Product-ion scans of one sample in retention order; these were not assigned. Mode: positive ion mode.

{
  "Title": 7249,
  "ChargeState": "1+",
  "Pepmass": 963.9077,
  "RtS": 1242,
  "mz": [91.992, 100.112, 117.139, 364.357, 381.383, 645.628],
  "RelativeIntensity": [5, 32, 5, 22, 100, 87]
}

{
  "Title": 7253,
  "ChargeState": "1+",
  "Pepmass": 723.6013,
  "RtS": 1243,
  "mz": [59.049, 59.061, 118.869, 173.157, 253.776, 253.806, 318.389, 542.766, 623.769, 698.392, 723.600],
  "RelativeIntensity": [2, 2, 1, 2, 1, 1, 1, 1, 1, 1, 100]
}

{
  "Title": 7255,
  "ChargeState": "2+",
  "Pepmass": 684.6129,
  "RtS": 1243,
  "mz": [100.112, 105.070, 117.070, 131.086, 145.101, 382.388, 383.390, 384.325, 384.391, 385.328, 386.338, 401.352, 402.355, 648.636],
  "RelativeIntensity": [31, 58, 17, 26, 16, 35, 48, 91, 19, 100, 31, 34, 29, 59]
}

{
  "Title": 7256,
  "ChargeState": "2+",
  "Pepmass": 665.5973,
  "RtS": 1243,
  "mz": [83.085, 100.112, 117.139, 364.357, 366.373, 381.383, 383.399, 384.323, 647.644],
  "RelativeIntensity": [4, 95, 21, 20, 23, 93, 100, 4, 68]
}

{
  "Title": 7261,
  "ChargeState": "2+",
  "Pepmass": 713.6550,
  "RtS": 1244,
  "mz": [91.998, 105.070, 117.070, 122.097, 131.086, 145.101, 355.300, 384.326, 386.342, 387.344, 401.353, 412.357, 414.372, 431.398],
  "RelativeIntensity": [6, 64, 10, 6, 10, 6, 7, 53, 21, 6, 16, 6, 100, 8]
}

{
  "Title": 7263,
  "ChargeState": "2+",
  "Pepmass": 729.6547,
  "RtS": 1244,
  "mz": [105.070, 117.070, 131.086, 145.101, 355.300, 383.331, 384.325, 385.328, 386.340, 387.345, 401.352, 402.355, 412.357, 429.386],
  "RelativeIntensity": [56, 29, 27, 11, 16, 11, 100, 29, 58, 17, 48, 12, 58, 22]
}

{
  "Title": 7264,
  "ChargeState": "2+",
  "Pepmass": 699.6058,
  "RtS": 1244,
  "mz": [105.070, 117.070, 122.096, 131.085, 145.101, 355.299, 382.310, 384.326, 387.341, 399.337, 400.316, 400.361, 401.354, 417.346],
  "RelativeIntensity": [82, 21, 24, 35, 9, 11, 37, 100, 10, 41, 11, 15, 39, 22]
}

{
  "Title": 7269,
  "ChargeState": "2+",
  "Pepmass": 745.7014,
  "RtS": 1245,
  "mz": [60.081, 105.070, 117.070, 122.096, 131.086, 355.299, 384.326, 385.329, 386.342, 387.344, 401.352, 402.356, 404.373, 665.592],
  "RelativeIntensity": [11, 47, 14, 9, 14, 14, 100, 35, 34, 46, 66, 23, 9, 20]
}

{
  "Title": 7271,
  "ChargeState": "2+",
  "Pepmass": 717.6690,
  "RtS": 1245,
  "mz": [105.070, 122.096, 131.085, 355.298, 372.328, 382.311, 384.326, 385.328, 386.340, 387.344, 399.337, 401.352, 404.371, 417.348],
  "RelativeIntensity": [90, 16, 23, 15, 22, 22, 100, 30, 37, 48, 18, 37, 16, 22]
}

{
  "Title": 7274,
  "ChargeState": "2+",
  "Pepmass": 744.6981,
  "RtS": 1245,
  "mz": [59.060, 60.081, 105.070, 117.070, 122.096, 131.086, 355.299, 382.310, 384.326, 386.341, 400.357, 401.353, 403.368, 667.608],
  "RelativeIntensity": [9, 13, 59, 8, 9, 12, 10, 7, 77, 100, 10, 40, 26, 8]
}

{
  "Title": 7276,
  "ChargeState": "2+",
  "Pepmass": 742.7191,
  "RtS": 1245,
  "mz": [58.065, 74.096, 91.997, 105.070, 122.096, 131.085, 384.325, 386.341, 401.352, 403.369, 414.372, 431.400, 634.115, 697.659],
  "RelativeIntensity": [25, 13, 5, 81, 10, 5, 21, 100, 6, 21, 79, 9, 4, 5]
}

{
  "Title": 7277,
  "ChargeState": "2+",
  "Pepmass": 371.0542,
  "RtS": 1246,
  "mz": [57.070, 71.086, 91.057, 101.060, 111.044, 116.968, 129.054, 134.978, 147.065, 184.857, 195.036, 268.949, 310.996, 329.007],
  "RelativeIntensity": [5, 5, 3, 7, 13, 51, 16, 3, 10, 3, 100, 9, 5, 5]
}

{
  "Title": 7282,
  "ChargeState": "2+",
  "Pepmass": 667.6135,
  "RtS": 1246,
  "mz": [100.112, 101.115, 105.070, 117.070, 117.139, 131.085, 381.382, 382.386, 383.392, 384.327, 384.402, 385.405, 386.341, 649.651],
  "RelativeIntensity": [66, 16, 87, 13, 13, 16, 14, 40, 32, 40, 35, 22, 100, 56]
}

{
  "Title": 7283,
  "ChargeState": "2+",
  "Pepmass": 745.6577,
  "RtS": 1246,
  "mz": [60.081, 105.070, 117.070, 131.086, 355.297, 384.325, 385.329, 386.341, 387.345, 401.353, 402.354, 403.367, 404.371, 665.596],
  "RelativeIntensity": [12, 48, 8, 15, 9, 100, 39, 38, 41, 57, 16, 14, 14, 18]
}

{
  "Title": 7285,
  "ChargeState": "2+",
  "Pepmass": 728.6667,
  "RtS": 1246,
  "mz": [60.081, 105.070, 117.070, 122.097, 131.085, 355.298, 367.298, 382.386, 384.326, 386.342, 401.351, 403.368, 414.372, 665.597],
  "RelativeIntensity": [6, 50, 15, 8, 19, 19, 7, 6, 100, 58, 39, 10, 6, 12]
}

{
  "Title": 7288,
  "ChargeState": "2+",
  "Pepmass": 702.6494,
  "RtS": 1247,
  "mz": [105.070, 106.073, 117.070, 131.086, 145.101, 355.300, 356.302, 358.310, 368.302, 384.326, 385.329, 401.352, 402.355, 666.601],
  "RelativeIntensity": [43, 6, 22, 24, 8, 12, 13, 22, 7, 83, 100, 38, 46, 13]
}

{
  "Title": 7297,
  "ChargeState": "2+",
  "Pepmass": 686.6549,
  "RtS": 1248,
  "mz": [105.070, 106.073, 117.070, 122.096, 131.085, 356.301, 384.326, 385.329, 386.341, 387.344, 401.351, 402.356, 403.368, 404.371],
  "RelativeIntensity": [69, 14, 10, 10, 13, 7, 36, 50, 97, 100, 14, 20, 16, 16]
}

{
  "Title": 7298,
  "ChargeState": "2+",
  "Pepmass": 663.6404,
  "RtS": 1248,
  "mz": [57.070, 83.085, 95.085, 100.112, 117.138, 337.271, 339.288, 364.357, 381.383, 383.140, 439.202, 495.265, 551.328, 645.630],
  "RelativeIntensity": [11, 9, 10, 54, 17, 8, 12, 22, 100, 14, 35, 69, 26, 47]
}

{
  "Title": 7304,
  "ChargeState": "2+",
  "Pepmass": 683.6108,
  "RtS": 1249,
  "mz": [100.112, 101.115, 105.070, 117.070, 117.139, 131.085, 365.360, 366.364, 381.383, 382.387, 383.390, 384.326, 401.352, 647.636],
  "RelativeIntensity": [70, 20, 32, 13, 12, 17, 23, 15, 47, 92, 69, 96, 32, 100]
}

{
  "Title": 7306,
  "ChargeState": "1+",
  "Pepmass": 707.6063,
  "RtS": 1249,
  "mz": [119.098, 207.907, 278.835, 338.958, 707.605],
  "RelativeIntensity": [5, 5, 6, 6, 100]
}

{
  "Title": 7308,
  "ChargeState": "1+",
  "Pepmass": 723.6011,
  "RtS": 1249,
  "mz": [54.079, 59.049, 59.061, 100.112, 112.068, 117.093, 271.985, 321.024, 331.142, 591.943, 652.745, 723.600],
  "RelativeIntensity": [1, 2, 2, 2, 2, 2, 2, 2, 2, 2, 2, 100]
}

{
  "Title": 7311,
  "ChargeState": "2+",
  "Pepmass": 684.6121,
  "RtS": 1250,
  "mz": [100.112, 105.070, 117.070, 131.085, 365.361, 382.387, 383.390, 384.326, 384.392, 385.328, 386.340, 401.352, 402.357, 648.638],
  "RelativeIntensity": [37, 50, 26, 34, 14, 38, 45, 88, 22, 100, 26, 22, 29, 56]
}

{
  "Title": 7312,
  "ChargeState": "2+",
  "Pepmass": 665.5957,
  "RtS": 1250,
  "mz": [83.085, 100.112, 117.139, 364.357, 366.372, 381.383, 383.399, 647.644],
  "RelativeIntensity": [7, 100, 24, 22, 22, 91, 91, 46]
}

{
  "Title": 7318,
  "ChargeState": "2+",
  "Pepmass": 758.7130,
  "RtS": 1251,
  "mz": [58.065, 74.096, 91.991, 105.070, 131.085, 355.299, 384.325, 386.341, 401.351, 412.355, 414.372, 431.399, 660.195, 695.638],
  "RelativeIntensity": [6, 77, 7, 56, 10, 11, 68, 19, 28, 6, 100, 16, 5, 9]
}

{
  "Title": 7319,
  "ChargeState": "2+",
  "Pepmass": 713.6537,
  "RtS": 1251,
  "mz": [105.070, 117.070, 122.096, 131.086, 355.298, 384.325, 386.342, 387.344, 401.352, 403.365, 412.357, 414.372, 431.398, 526.119],
  "RelativeIntensity": [67, 6, 6, 13, 8, 58, 23, 5, 16, 5, 7, 100, 16, 4]
}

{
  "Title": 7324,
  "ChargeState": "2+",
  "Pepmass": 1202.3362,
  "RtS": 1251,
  "mz": [91.057, 149.045, 167.055, 221.084, 225.042, 239.095, 285.010, 299.061, 344.976, 355.068, 359.028, 415.033, 418.996, 429.087],
  "RelativeIntensity": [37, 21, 49, 20, 58, 84, 38, 100, 21, 55, 75, 7, 13, 15]
}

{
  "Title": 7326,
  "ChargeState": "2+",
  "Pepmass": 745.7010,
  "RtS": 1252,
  "mz": [60.081, 105.070, 117.070, 131.085, 355.299, 384.326, 385.330, 386.341, 387.345, 401.353, 402.357, 403.366, 404.371, 665.595],
  "RelativeIntensity": [11, 53, 14, 14, 15, 100, 35, 38, 47, 50, 17, 10, 14, 12]
}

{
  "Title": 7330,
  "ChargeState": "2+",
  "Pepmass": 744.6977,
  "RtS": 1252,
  "mz": [59.060, 60.081, 105.070, 117.069, 122.096, 131.086, 355.299, 382.310, 384.326, 386.341, 400.358, 401.352, 403.370, 667.610],
  "RelativeIntensity": [10, 11, 52, 12, 9, 15, 8, 8, 84, 100, 8, 40, 22, 8]
}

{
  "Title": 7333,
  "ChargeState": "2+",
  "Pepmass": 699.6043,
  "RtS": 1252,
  "mz": [91.991, 95.085, 105.070, 117.070, 131.085, 145.101, 355.298, 382.310, 384.325, 399.335, 400.313, 400.356, 401.353, 417.345],
  "RelativeIntensity": [14, 10, 100, 21, 30, 16, 14, 46, 94, 36, 10, 31, 55, 19]
}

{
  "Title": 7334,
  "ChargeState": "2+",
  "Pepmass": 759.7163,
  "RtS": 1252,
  "mz": [59.061, 74.096, 105.070, 117.070, 131.086, 384.328, 385.329, 401.353, 402.355, 414.374, 415.377, 432.400, 696.647, 770.389],
  "RelativeIntensity": [100, 46, 47, 10, 9, 32, 25, 15, 13, 44, 46, 15, 10, 8]
}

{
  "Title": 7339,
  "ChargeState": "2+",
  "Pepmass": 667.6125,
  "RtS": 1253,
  "mz": [100.112, 101.115, 105.070, 117.070, 117.139, 131.086, 381.383, 382.386, 383.394, 384.326, 384.402, 385.406, 386.341, 649.650],
  "RelativeIntensity": [57, 18, 86, 17, 14, 17, 15, 42, 36, 41, 40, 27, 100, 48]
}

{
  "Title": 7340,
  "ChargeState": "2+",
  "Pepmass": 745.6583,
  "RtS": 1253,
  "mz": [105.070, 117.070, 122.096, 131.086, 355.299, 384.325, 385.329, 386.341, 387.344, 401.353, 402.353, 403.370, 404.370, 665.594],
  "RelativeIntensity": [61, 15, 11, 20, 17, 100, 39, 47, 50, 45, 12, 11, 15, 13]
}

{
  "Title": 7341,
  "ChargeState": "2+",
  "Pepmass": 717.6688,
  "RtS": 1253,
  "mz": [105.070, 117.070, 122.096, 131.085, 372.326, 382.309, 384.326, 385.328, 386.341, 387.345, 399.335, 400.321, 401.354, 417.347],
  "RelativeIntensity": [100, 15, 17, 23, 18, 18, 83, 27, 31, 42, 16, 18, 31, 22]
}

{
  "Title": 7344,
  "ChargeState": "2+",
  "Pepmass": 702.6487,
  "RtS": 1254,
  "mz": [105.070, 106.073, 117.070, 131.085, 145.101, 355.299, 356.302, 358.310, 375.337, 384.326, 385.329, 401.352, 402.355, 666.601],
  "RelativeIntensity": [35, 6, 17, 24, 8, 9, 14, 26, 7, 83, 100, 35, 44, 13]
}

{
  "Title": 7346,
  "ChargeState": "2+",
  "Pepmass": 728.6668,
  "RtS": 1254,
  "mz": [60.081, 105.070, 117.070, 122.097, 131.086, 145.101, 215.293, 355.297, 384.325, 386.342, 401.352, 478.387, 647.637, 665.593],
  "RelativeIntensity": [4, 38, 11, 5, 14, 7, 4, 14, 100, 52, 51, 4, 6, 10]
}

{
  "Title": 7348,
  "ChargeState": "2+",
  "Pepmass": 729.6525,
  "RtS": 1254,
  "mz": [105.070, 117.070, 131.086, 355.298, 383.330, 384.326, 385.328, 386.341, 387.343, 401.351, 402.356, 403.367, 412.357, 429.386],
  "RelativeIntensity": [76, 29, 29, 13, 13, 100, 43, 59, 15, 52, 19, 11, 65, 27]
}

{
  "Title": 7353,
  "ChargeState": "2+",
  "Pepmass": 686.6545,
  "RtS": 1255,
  "mz": [105.070, 106.073, 117.070, 122.096, 131.085, 358.310, 384.326, 385.329, 386.341, 387.345, 401.353, 402.356, 403.368, 404.371],
  "RelativeIntensity": [96, 15, 12, 9, 14, 9, 42, 58, 97, 100, 12, 15, 14, 16]
}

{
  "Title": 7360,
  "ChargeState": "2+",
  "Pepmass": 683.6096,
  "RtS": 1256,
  "mz": [100.112, 101.115, 105.070, 117.070, 131.086, 355.300, 365.360, 366.363, 381.383, 382.387, 383.390, 384.326, 401.352, 647.635],
  "RelativeIntensity": [75, 19, 36, 19, 25, 14, 23, 15, 43, 100, 76, 91, 26, 98]
}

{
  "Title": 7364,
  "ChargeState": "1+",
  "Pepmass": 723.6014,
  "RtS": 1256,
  "mz": [59.049, 59.061, 201.954, 206.032, 254.949, 635.984, 723.600],
  "RelativeIntensity": [2, 2, 2, 1, 2, 2, 100]
}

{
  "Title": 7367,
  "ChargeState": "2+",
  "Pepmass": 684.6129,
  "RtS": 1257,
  "mz": [100.112, 101.115, 105.070, 117.070, 131.085, 382.386, 383.390, 384.325, 384.391, 385.329, 386.341, 401.351, 402.355, 648.639],
  "RelativeIntensity": [40, 22, 61, 30, 32, 38, 51, 75, 18, 100, 18, 19, 24, 59]
}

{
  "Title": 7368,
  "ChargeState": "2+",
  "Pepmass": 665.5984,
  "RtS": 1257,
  "mz": [83.085, 91.998, 100.112, 117.139, 364.356, 366.372, 381.383, 383.399, 647.644],
  "RelativeIntensity": [6, 3, 100, 21, 22, 23, 100, 100, 56]
}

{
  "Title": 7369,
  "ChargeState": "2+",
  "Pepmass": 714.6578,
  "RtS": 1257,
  "mz": [105.070, 122.096, 384.324, 385.330, 386.341, 403.368, 414.372, 415.378],
  "RelativeIntensity": [44, 5, 3, 3, 100, 16, 7, 6]
}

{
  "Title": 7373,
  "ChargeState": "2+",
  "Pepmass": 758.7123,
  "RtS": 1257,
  "mz": [58.065, 74.096, 105.070, 117.070, 122.096, 131.086, 145.101, 355.299, 384.326, 386.341, 401.353, 414.373, 431.400, 695.648],
  "RelativeIntensity": [8, 74, 49, 8, 8, 14, 7, 10, 69, 16, 31, 100, 22, 11]
}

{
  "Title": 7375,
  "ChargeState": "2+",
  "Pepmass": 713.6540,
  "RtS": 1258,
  "mz": [95.085, 105.070, 117.070, 122.096, 131.086, 145.101, 355.300, 384.326, 386.341, 387.344, 401.352, 412.357, 414.372, 431.400],
  "RelativeIntensity": [4, 64, 13, 6, 16, 6, 6, 50, 18, 6, 11, 4, 100, 14]
}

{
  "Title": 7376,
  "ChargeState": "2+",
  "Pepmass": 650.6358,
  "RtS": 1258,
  "mz": [67.054, 100.112, 117.139, 253.272, 264.261, 265.271, 266.275, 284.285, 366.373, 367.376, 383.398, 384.402, 632.625],
  "RelativeIntensity": [3, 19, 4, 25, 10, 8, 100, 8, 4, 7, 18, 22, 4]
}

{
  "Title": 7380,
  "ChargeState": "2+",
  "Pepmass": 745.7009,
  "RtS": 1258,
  "mz": [60.081, 105.070, 117.070, 131.085, 355.299, 384.326, 385.329, 386.341, 387.345, 401.352, 402.355, 403.367, 404.372, 665.596],
  "RelativeIntensity": [12, 48, 10, 15, 14, 100, 39, 43, 48, 59, 24, 9, 15, 23]
}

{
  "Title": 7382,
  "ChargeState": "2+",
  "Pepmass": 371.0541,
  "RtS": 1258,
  "mz": [71.086, 101.060, 111.044, 116.968, 129.054, 147.065, 184.856, 195.036, 268.949, 285.009, 310.997, 329.006],
  "RelativeIntensity": [7, 9, 12, 45, 18, 8, 5, 100, 8, 4, 5, 5]
}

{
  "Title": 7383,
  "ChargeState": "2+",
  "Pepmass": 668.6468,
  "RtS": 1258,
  "mz": [100.112, 105.070, 106.073, 253.272, 265.271, 266.275, 284.285, 382.385, 384.326, 385.327, 386.344, 387.344, 632.625, 650.651],
  "RelativeIntensity": [6, 29, 7, 23, 7, 100, 9, 6, 13, 10, 18, 30, 6, 10]
}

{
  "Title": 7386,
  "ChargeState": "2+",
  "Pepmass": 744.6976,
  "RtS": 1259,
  "mz": [59.060, 60.081, 105.070, 117.070, 122.096, 131.085, 355.297, 382.310, 384.326, 386.341, 399.334, 401.352, 403.367, 667.611],
  "RelativeIntensity": [8, 14, 49, 6, 8, 14, 8, 8, 76, 100, 7, 37, 22, 10]
}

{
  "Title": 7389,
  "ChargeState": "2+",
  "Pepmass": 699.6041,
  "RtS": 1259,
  "mz": [105.070, 117.070, 122.096, 131.085, 145.101, 355.299, 382.311, 384.325, 399.337, 400.315, 400.359, 401.350, 417.347, 663.581],
  "RelativeIntensity": [91, 19, 15, 33, 13, 19, 45, 100, 35, 14, 19, 50, 19, 12]
}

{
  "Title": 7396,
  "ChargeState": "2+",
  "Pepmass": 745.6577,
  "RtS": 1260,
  "mz": [60.081, 105.070, 117.070, 122.096, 131.086, 355.300, 384.326, 385.328, 386.340, 387.345, 401.352, 402.356, 403.368, 665.593],
  "RelativeIntensity": [15, 57, 14, 12, 20, 12, 100, 41, 40, 49, 61, 19, 12, 16]
}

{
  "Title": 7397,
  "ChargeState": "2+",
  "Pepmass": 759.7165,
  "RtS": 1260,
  "mz": [59.061, 74.096, 105.070, 131.085, 384.325, 385.328, 401.354, 402.353, 414.374, 415.376, 432.402, 453.818, 594.619, 700.319],
  "RelativeIntensity": [100, 45, 25, 13, 27, 28, 15, 16, 32, 55, 9, 8, 7, 7]
}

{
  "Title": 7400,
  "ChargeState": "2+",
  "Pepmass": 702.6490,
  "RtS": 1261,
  "mz": [105.070, 117.070, 122.096, 131.086, 132.089, 145.101, 355.299, 356.302, 358.310, 384.326, 385.329, 401.352, 402.355, 666.599],
  "RelativeIntensity": [48, 22, 8, 25, 8, 9, 12, 15, 24, 86, 100, 36, 44, 15]
}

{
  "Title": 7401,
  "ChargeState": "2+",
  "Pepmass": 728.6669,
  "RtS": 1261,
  "mz": [105.070, 117.070, 122.097, 131.085, 159.117, 355.299, 367.301, 382.387, 384.326, 386.341, 401.353, 403.369, 647.632, 665.604],
  "RelativeIntensity": [38, 10, 9, 12, 5, 9, 6, 8, 100, 49, 54, 8, 8, 7]
}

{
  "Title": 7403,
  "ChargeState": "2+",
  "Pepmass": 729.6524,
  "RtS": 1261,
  "mz": [105.070, 117.070, 122.096, 131.086, 145.101, 355.299, 384.326, 385.328, 386.341, 387.344, 401.353, 402.355, 412.358, 429.385],
  "RelativeIntensity": [61, 29, 9, 26, 13, 12, 100, 36, 62, 14, 41, 19, 67, 36]
}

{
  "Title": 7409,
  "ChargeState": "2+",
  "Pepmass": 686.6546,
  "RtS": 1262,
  "mz": [105.070, 106.073, 117.070, 122.096, 131.086, 356.304, 384.326, 385.329, 386.341, 387.344, 401.351, 402.355, 403.369, 404.371],
  "RelativeIntensity": [71, 13, 9, 10, 14, 8, 37, 54, 94, 100, 14, 19, 18, 19]
}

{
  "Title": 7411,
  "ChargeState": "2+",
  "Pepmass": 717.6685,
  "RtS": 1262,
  "mz": [105.070, 117.070, 122.096, 131.086, 355.299, 372.328, 382.311, 384.326, 385.328, 386.342, 387.343, 399.339, 401.352, 417.348],
  "RelativeIntensity": [100, 16, 14, 22, 13, 17, 19, 88, 35, 31, 40, 19, 37, 24]
}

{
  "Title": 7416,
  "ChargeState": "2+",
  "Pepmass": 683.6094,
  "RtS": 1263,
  "mz": [100.112, 101.115, 105.070, 117.070, 131.085, 355.299, 365.361, 366.364, 381.383, 382.386, 383.390, 384.325, 401.352, 647.635],
  "RelativeIntensity": [58, 17, 27, 20, 18, 14, 22, 14, 44, 99, 61, 95, 32, 100]
}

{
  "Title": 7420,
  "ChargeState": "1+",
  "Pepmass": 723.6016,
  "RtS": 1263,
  "mz": [59.049, 59.061, 89.008, 113.844, 210.054, 258.086, 271.853, 383.402, 432.227, 483.568, 723.600],
  "RelativeIntensity": [2, 1, 1, 1, 1, 1, 2, 1, 2, 2, 100]
}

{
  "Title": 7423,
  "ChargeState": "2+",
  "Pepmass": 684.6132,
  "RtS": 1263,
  "mz": [100.112, 105.070, 117.070, 131.085, 381.385, 382.386, 383.389, 384.325, 384.392, 385.329, 386.341, 401.352, 402.356, 648.639],
  "RelativeIntensity": [47, 56, 21, 35, 16, 40, 57, 84, 21, 100, 26, 19, 33, 64]
}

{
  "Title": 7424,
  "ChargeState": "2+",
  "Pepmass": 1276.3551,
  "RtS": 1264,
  "mz": [91.057, 149.045, 167.055, 221.084, 225.043, 239.094, 281.050, 285.008, 299.061, 344.976, 355.070, 359.027, 415.035, 418.995],
  "RelativeIntensity": [34, 17, 61, 21, 56, 78, 12, 38, 100, 25, 44, 69, 14, 15]
}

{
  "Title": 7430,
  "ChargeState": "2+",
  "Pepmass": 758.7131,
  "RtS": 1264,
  "mz": [74.096, 105.070, 117.070, 122.096, 131.085, 145.101, 355.298, 384.326, 386.341, 401.354, 414.319, 414.373, 431.398, 695.642],
  "RelativeIntensity": [80, 46, 8, 8, 8, 6, 9, 68, 17, 34, 6, 100, 17, 8]
}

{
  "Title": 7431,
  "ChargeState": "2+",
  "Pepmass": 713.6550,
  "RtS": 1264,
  "mz": [57.070, 105.070, 117.070, 122.096, 131.086, 355.297, 367.300, 384.325, 386.343, 387.343, 401.352, 412.356, 414.372, 431.399],
  "RelativeIntensity": [5, 76, 7, 8, 17, 9, 5, 61, 19, 6, 9, 8, 100, 10]
}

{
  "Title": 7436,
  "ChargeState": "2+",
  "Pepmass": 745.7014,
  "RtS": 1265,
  "mz": [60.081, 105.070, 117.070, 122.096, 131.086, 355.298, 384.326, 385.329, 386.342, 387.345, 401.353, 402.355, 404.371, 665.595],
  "RelativeIntensity": [13, 55, 15, 17, 19, 14, 100, 35, 46, 52, 62, 18, 12, 13]
}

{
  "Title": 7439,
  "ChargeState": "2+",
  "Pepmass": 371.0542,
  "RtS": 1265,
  "mz": [57.070, 71.085, 91.057, 101.060, 111.044, 116.968, 129.054, 147.065, 195.036, 268.949, 285.010, 310.996, 329.007],
  "RelativeIntensity": [4, 4, 3, 10, 11, 49, 17, 8, 100, 7, 4, 7, 5]
}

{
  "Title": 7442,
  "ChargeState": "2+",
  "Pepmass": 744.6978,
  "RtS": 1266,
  "mz": [59.061, 60.081, 105.070, 117.070, 122.096, 131.086, 355.298, 384.325, 386.341, 399.335, 400.356, 401.352, 403.367, 667.612],
  "RelativeIntensity": [9, 15, 51, 10, 8, 13, 9, 77, 100, 6, 7, 37, 23, 12]
}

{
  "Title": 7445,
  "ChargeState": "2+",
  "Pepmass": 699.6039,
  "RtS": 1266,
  "mz": [105.070, 117.070, 122.096, 131.086, 145.101, 171.116, 355.298, 382.310, 384.325, 399.337, 400.313, 400.358, 401.352, 417.346],
  "RelativeIntensity": [88, 20, 10, 22, 10, 9, 11, 32, 100, 20, 11, 15, 32, 18]
}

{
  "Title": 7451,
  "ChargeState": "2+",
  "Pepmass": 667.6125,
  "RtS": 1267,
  "mz": [100.112, 101.115, 105.070, 117.138, 131.085, 366.368, 381.384, 382.385, 383.392, 384.327, 384.401, 385.405, 386.341, 649.651],
  "RelativeIntensity": [66, 20, 100, 16, 14, 12, 19, 31, 41, 50, 37, 28, 90, 54]
}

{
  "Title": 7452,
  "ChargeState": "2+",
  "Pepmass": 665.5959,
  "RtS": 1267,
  "mz": [55.054, 83.085, 100.112, 117.138, 364.356, 366.373, 381.383, 383.399, 384.326, 647.644],
  "RelativeIntensity": [3, 5, 93, 20, 24, 24, 99, 100, 4, 74]
}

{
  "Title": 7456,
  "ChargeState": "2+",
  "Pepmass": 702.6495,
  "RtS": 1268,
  "mz": [105.070, 117.070, 131.086, 145.101, 355.299, 356.303, 358.310, 368.302, 375.338, 384.326, 385.329, 401.352, 402.356, 666.600],
  "RelativeIntensity": [38, 18, 24, 9, 10, 14, 22, 6, 7, 84, 100, 38, 45, 11]
}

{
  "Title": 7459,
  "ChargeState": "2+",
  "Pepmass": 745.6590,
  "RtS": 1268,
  "mz": [60.081, 105.070, 117.070, 122.096, 131.085, 355.299, 384.326, 385.329, 386.341, 387.345, 401.353, 402.356, 404.371, 665.595],
  "RelativeIntensity": [13, 50, 11, 12, 21, 15, 100, 42, 52, 50, 61, 20, 14, 11]
}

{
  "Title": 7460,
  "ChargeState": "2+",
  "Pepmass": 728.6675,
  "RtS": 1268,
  "mz": [105.070, 117.070, 122.096, 131.086, 145.101, 355.299, 367.302, 382.384, 384.325, 386.341, 401.353, 403.367, 647.625, 665.597],
  "RelativeIntensity": [44, 14, 8, 14, 10, 15, 6, 6, 100, 42, 56, 6, 6, 10]
}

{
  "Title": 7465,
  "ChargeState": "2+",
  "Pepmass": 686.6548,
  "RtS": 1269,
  "mz": [105.070, 106.073, 117.070, 122.096, 131.085, 355.299, 384.325, 385.329, 386.341, 387.345, 401.352, 402.356, 403.367, 404.371],
  "RelativeIntensity": [93, 18, 11, 11, 14, 7, 39, 53, 96, 100, 13, 17, 16, 12]
}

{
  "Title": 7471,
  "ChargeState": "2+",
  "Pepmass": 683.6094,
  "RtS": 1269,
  "mz": [100.112, 101.115, 105.070, 117.070, 131.086, 355.299, 365.360, 366.363, 381.383, 382.387, 383.390, 384.326, 401.352, 647.635],
  "RelativeIntensity": [74, 19, 33, 18, 23, 16, 22, 20, 49, 100, 70, 90, 33, 100]
}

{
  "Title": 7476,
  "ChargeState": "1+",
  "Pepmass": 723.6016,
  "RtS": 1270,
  "mz": [57.070, 59.049, 59.061, 121.848, 213.200, 334.341, 414.848, 464.657, 495.670, 545.532, 624.046, 723.600],
  "RelativeIntensity": [1, 2, 1, 1, 1, 2, 1, 1, 2, 1, 1, 100]
}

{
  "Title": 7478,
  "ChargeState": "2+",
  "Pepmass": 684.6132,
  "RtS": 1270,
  "mz": [100.112, 101.115, 105.070, 117.070, 131.086, 382.387, 383.390, 384.326, 384.392, 385.329, 386.340, 401.354, 402.355, 648.638],
  "RelativeIntensity": [32, 18, 60, 22, 36, 46, 47, 60, 16, 100, 21, 19, 29, 49]
}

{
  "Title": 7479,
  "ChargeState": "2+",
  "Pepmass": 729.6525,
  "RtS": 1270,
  "mz": [105.070, 117.070, 122.097, 131.085, 145.101, 355.297, 384.325, 385.328, 386.342, 387.344, 401.352, 402.354, 412.358, 429.386],
  "RelativeIntensity": [60, 21, 9, 28, 12, 17, 100, 34, 43, 14, 44, 13, 59, 21]
}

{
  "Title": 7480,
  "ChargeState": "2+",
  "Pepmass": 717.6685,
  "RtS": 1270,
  "mz": [105.070, 117.069, 122.096, 131.085, 355.299, 372.325, 382.309, 384.325, 385.328, 386.342, 387.344, 399.337, 401.352, 417.348],
  "RelativeIntensity": [94, 20, 16, 26, 15, 24, 25, 100, 26, 32, 50, 21, 41, 28]
}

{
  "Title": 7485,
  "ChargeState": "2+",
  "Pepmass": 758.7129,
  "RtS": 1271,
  "mz": [74.096, 105.070, 117.070, 122.096, 131.086, 355.301, 355.991, 384.325, 386.340, 401.353, 412.356, 414.372, 431.399, 695.639],
  "RelativeIntensity": [96, 58, 10, 8, 15, 11, 6, 68, 20, 41, 9, 100, 22, 9]
}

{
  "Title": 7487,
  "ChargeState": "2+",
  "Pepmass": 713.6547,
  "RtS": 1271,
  "mz": [105.070, 117.070, 122.097, 131.085, 145.101, 201.164, 355.299, 384.326, 386.341, 387.345, 401.350, 412.359, 414.372, 431.399],
  "RelativeIntensity": [69, 13, 6, 13, 5, 5, 11, 55, 17, 7, 11, 7, 100, 14]
}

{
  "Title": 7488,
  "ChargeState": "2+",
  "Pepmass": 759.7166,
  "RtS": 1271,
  "mz": [59.061, 74.096, 105.070, 131.085, 207.947, 384.327, 385.329, 386.341, 401.351, 402.353, 414.376, 415.377, 432.399, 485.532],
  "RelativeIntensity": [100, 50, 30, 13, 7, 28, 31, 11, 14, 8, 30, 32, 9, 7]
}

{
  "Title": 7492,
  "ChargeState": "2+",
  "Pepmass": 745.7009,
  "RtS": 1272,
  "mz": [60.081, 105.070, 117.070, 131.085, 355.298, 384.326, 385.330, 386.341, 387.345, 401.352, 402.357, 403.368, 404.369, 665.595],
  "RelativeIntensity": [12, 39, 14, 16, 14, 100, 36, 44, 44, 60, 20, 13, 12, 18]
}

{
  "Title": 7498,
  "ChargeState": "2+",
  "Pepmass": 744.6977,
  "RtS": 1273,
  "mz": [59.061, 60.081, 105.070, 117.070, 122.097, 131.085, 355.299, 382.309, 384.325, 386.341, 399.337, 401.353, 403.367, 667.617],
  "RelativeIntensity": [12, 15, 46, 10, 10, 14, 11, 7, 81, 100, 6, 43, 25, 10]
}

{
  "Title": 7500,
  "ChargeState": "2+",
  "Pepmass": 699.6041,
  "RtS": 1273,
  "mz": [105.070, 117.070, 131.085, 145.101, 355.299, 382.310, 384.326, 399.336, 400.317, 400.359, 401.352, 417.346, 663.570, 681.594],
  "RelativeIntensity": [69, 20, 29, 10, 13, 32, 100, 24, 17, 23, 36, 19, 11, 11]
}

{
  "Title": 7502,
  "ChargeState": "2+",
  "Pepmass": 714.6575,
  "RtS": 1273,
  "mz": [105.070, 122.097, 384.326, 385.328, 386.341, 403.368, 414.373, 415.376],
  "RelativeIntensity": [49, 6, 5, 4, 100, 15, 8, 6]
}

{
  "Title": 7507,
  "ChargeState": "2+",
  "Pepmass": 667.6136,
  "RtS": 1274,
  "mz": [100.112, 101.115, 105.070, 117.070, 117.138, 131.085, 381.383, 382.386, 383.392, 384.326, 384.401, 385.406, 386.341, 649.651],
  "RelativeIntensity": [67, 20, 99, 18, 12, 19, 19, 42, 43, 55, 40, 26, 100, 58]
}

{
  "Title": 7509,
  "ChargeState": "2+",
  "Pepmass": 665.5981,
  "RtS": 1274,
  "mz": [83.085, 100.112, 117.139, 364.357, 366.372, 381.383, 383.399, 384.323, 647.644],
  "RelativeIntensity": [5, 99, 24, 25, 24, 100, 98, 4, 61]
}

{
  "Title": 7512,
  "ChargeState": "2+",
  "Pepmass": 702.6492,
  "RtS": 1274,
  "mz": [105.070, 117.070, 131.086, 145.101, 355.301, 356.302, 358.310, 367.299, 375.336, 384.326, 385.329, 401.352, 402.355, 666.600],
  "RelativeIntensity": [20, 10, 13, 5, 8, 11, 19, 4, 6, 75, 100, 42, 57, 15]
}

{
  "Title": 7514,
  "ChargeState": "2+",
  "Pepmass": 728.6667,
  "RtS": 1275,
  "mz": [100.112, 105.070, 117.070, 122.096, 131.086, 145.101, 355.300, 382.387, 384.326, 386.342, 401.352, 403.369, 647.627, 665.594],
  "RelativeIntensity": [4, 37, 11, 6, 14, 8, 10, 7, 100, 39, 46, 9, 4, 9]
}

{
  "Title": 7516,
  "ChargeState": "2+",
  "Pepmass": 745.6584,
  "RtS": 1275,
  "mz": [60.081, 105.070, 106.073, 122.096, 131.086, 355.299, 384.325, 385.329, 386.341, 387.345, 401.353, 402.355, 404.369, 665.598],
  "RelativeIntensity": [17, 46, 10, 10, 18, 12, 100, 42, 40, 71, 60, 25, 16, 27]
}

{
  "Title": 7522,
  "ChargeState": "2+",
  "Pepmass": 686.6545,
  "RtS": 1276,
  "mz": [105.070, 106.073, 117.070, 122.096, 131.085, 358.310, 384.326, 385.329, 386.341, 387.345, 401.352, 402.355, 403.367, 404.370],
  "RelativeIntensity": [98, 16, 13, 10, 16, 7, 39, 54, 97, 100, 12, 15, 15, 13]
}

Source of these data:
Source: Homo sapiens
MS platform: Thermo Q Exactive Orbitrap
Sample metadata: genotype: wild type; treatment: 13C3 serine tracer; material: lung cancer cells; strain: A549; time: 24 hours; method: reversed phase C30, positive mode
Data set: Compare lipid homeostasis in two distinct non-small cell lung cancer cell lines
